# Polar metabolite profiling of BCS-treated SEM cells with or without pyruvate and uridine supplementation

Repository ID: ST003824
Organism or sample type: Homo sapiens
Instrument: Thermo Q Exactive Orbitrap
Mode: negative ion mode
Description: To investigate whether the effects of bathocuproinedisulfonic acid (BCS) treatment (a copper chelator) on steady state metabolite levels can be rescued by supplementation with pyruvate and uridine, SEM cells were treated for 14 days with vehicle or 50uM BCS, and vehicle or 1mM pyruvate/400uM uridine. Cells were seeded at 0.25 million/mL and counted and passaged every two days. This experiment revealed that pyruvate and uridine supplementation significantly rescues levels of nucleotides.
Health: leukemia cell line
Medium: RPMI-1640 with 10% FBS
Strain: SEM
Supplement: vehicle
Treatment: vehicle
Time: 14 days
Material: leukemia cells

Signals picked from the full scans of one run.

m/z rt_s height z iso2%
275.013 571 1.6e5 - -
148.994 571 1.4e5 - -
152.035 571 1.3e5 - -
166.014 571 1.1e5 - -
360.026 571 9.4e4 - -
382.063 571 9.3e4 - -
258.985 571 8.8e4 - -
273.092 571 6.2e4 - -
460.960 571 5.7e4 - -
589.025 572 2.5e5 - -
627.984 572 2.0e5 1 -
425.038 572 8.5e4 - -
422.003 572 5.9e4 - -
152.989 572 8.9e5 - -
327.033 572 1.7e5 1 -
682.132 572 1.7e5 - -
124.022 572 1.6e5 - -
387.067 572 1.5e5 1 -
187.097 572 1.4e5 - -
407.064 572 1.4e5 - -
453.014 572 1.0e5 - -
247.046 572 9.3e4 - -
249.061 572 8.3e4 - -
409.063 572 8.2e4 - -
242.176 572 8.0e4 - -
265.020 572 7.7e4 - -
335.078 572 7.4e4 - -
432.976 572 7.2e4 - -
306.008 572 6.7e4 - -
76.970 574 3.3e5 - -
139.023 574 2.5e5 - -
197.995 574 1.7e5 - -
102.019 574 1.3e5 - -
201.981 574 1.3e5 - -
127.076 574 9.0e4 - -
418.980 574 8.9e4 - -
145.062 574 8.7e4 - -
423.039 574 8.3e4 - -
193.007 574 7.7e4 - -
368.055 575 1.4e6 1 -
104.035 575 4.8e5 - -
165.019 575 3.4e5 - -
256.236 575 3.3e5 1 -
347.043 575 1.6e5 - -
137.024 575 1.2e5 - -
407.044 575 1.2e5 - -
134.046 575 1.1e5 - -
233.030 575 9.0e4 - -
77.028 575 8.9e4 - -
425.086 575 8.7e4 - -
405.029 575 7.7e4 - -
206.030 575 7.0e4 - -
545.081 575 6.7e4 - -
100.040 575 6.3e4 - -
86.025 575 6.2e4 - -
102.028 575 6.2e4 - -
243.062 575 6.1e4 - -
321.000 575 6.0e4 - -
155.107 575 5.7e4 - -
121.029 577 7.7e5 - -
74.025 577 5.6e5 - -
344.060 577 4.3e5 1 -
233.155 577 2.6e5 - -
115.040 577 2.6e5 - -
108.042 577 2.5e5 - -
323.062 577 2.5e5 1 -
409.008 577 2.0e5 1 -
407.027 577 1.7e5 - -
339.057 577 1.6e5 1 -
197.977 577 1.5e5 - -
158.127 577 1.4e5 - -
249.149 577 1.2e5 - -
471.025 577 1.1e5 - -
172.958 577 7.2e4 - -
149.024 577 7.0e4 - -
131.071 577 6.8e4 - -
406.043 578 6.5e4 - -
99.009 578 1.4e6 - -
305.051 578 4.0e5 - -
93.034 578 2.4e5 - -
175.086 578 2.1e5 - -
353.054 578 1.5e5 1 -
372.038 578 1.4e5 - -
191.010 578 1.3e5 - -
319.048 578 9.7e4 - -
125.024 578 8.8e4 - -
335.042 578 7.9e4 - -
96.009 578 7.0e4 - -
149.010 578 6.7e4 - -
409.098 578 6.6e4 - -
269.212 578 6.5e4 - -
228.997 578 6.4e4 - -
186.025 578 6.4e4 - -
183.102 578 6.2e4 - -
378.065 578 6.1e4 - -
276.072 579 1.0e5 - -
356.976 579 5.7e4 - -
315.081 580 8.7e5 - -
168.028 580 6.9e5 - -
535.026 580 2.1e5 - -
425.003 580 1.7e5 1 -
232.082 580 1.6e5 - -
315.068 580 1.5e5 - -
390.997 580 1.3e5 - -
331.047 580 1.3e5 - -
330.065 580 1.1e5 - -
331.054 580 1.0e5 - -
129.030 580 9.3e4 - -
337.063 580 8.9e4 - -
246.023 580 8.7e4 - -
372.971 580 8.2e4 - -
151.056 580 7.9e4 - -
184.001 580 7.7e4 - -
185.118 580 7.0e4 - -
337.012 580 6.9e4 - -
366.042 580 6.3e4 - -
502.980 580 6.0e4 - -
261.061 580 5.9e4 - -
291.160 580 5.9e4 - -
383.084 580 5.8e4 - -
390.080 581 1.3e5 1 -
294.993 581 6.6e4 - -
213.981 581 5.4e5 - -
366.068 581 1.4e5 - -
172.061 581 1.1e5 - -
186.953 581 9.7e4 - -
232.946 581 8.6e4 - -
337.041 581 8.3e4 1 -
360.055 581 8.1e4 - -
258.062 581 7.0e4 - -
294.083 581 6.7e4 - -
406.992 581 6.5e4 - -
321.095 581 6.3e4 - -
188.020 581 6.2e4 - -
380.047 583 1.7e5 - -
197.976 583 1.5e5 - -
374.053 583 1.4e5 - -
316.084 583 1.1e5 - -
126.020 583 1.1e5 - -
159.066 583 1.0e5 - -
199.097 583 8.9e4 - -
388.032 583 8.0e4 - -
116.983 583 6.6e4 - -
505.143 583 6.6e4 - -
435.078 584 6.8e5 1 7
329.112 584 4.1e5 1 -
350.073 584 1.6e5 1 -
320.062 584 1.6e5 - -
185.969 584 1.3e5 - -
178.992 584 1.2e5 - -
399.078 584 8.1e4 - -
358.091 584 8.0e4 - -
86.025 584 7.9e4 - -
81.046 584 7.7e4 - -
322.981 584 6.3e4 - -
302.051 584 6.1e4 - -
132.030 586 8.6e5 - -
112.988 586 6.7e5 - -
130.051 586 5.8e5 - -
175.017 586 4.0e5 - -
114.019 586 2.1e5 - -
74.991 586 2.0e5 - -
169.016 586 1.5e5 - -
137.036 586 1.1e5 - -
148.994 586 1.0e5 - -
93.001 586 1.0e5 - -
93.019 586 8.8e4 - -
173.082 586 8.5e4 - -
261.072 586 7.9e4 - -
177.040 586 7.4e4 - -
159.030 586 6.8e4 - -
183.102 586 6.2e4 - -
154.027 587 3.8e5 - -
175.018 587 2.5e5 - -
220.032 587 1.2e5 - -
156.030 587 9.0e4 - -
337.093 587 7.7e4 - -
733.186 587 6.6e4 - -
351.093 587 6.1e4 - -
102.028 587 5.9e4 - -
114.056 587 5.8e4 - -
168.043 589 1.4e6 1 -
257.981 589 5.3e5 - -
218.035 589 3.5e5 - -
534.122 589 1.4e5 - -
226.048 589 9.5e4 - -
131.082 589 9.1e4 - -
167.035 589 7.5e4 - -
72.993 589 6.6e4 - -
365.125 589 6.6e4 - -
111.020 589 6.5e4 - -
133.087 589 5.9e4 - -
280.035 590 4.0e5 - -
548.190 590 1.1e5 - -
137.041 590 1.4e6 - -
122.985 590 5.9e5 - -
152.012 590 3.1e5 - -
95.962 590 1.7e5 - -
88.040 590 1.5e5 - -
312.085 590 6.9e4 - -
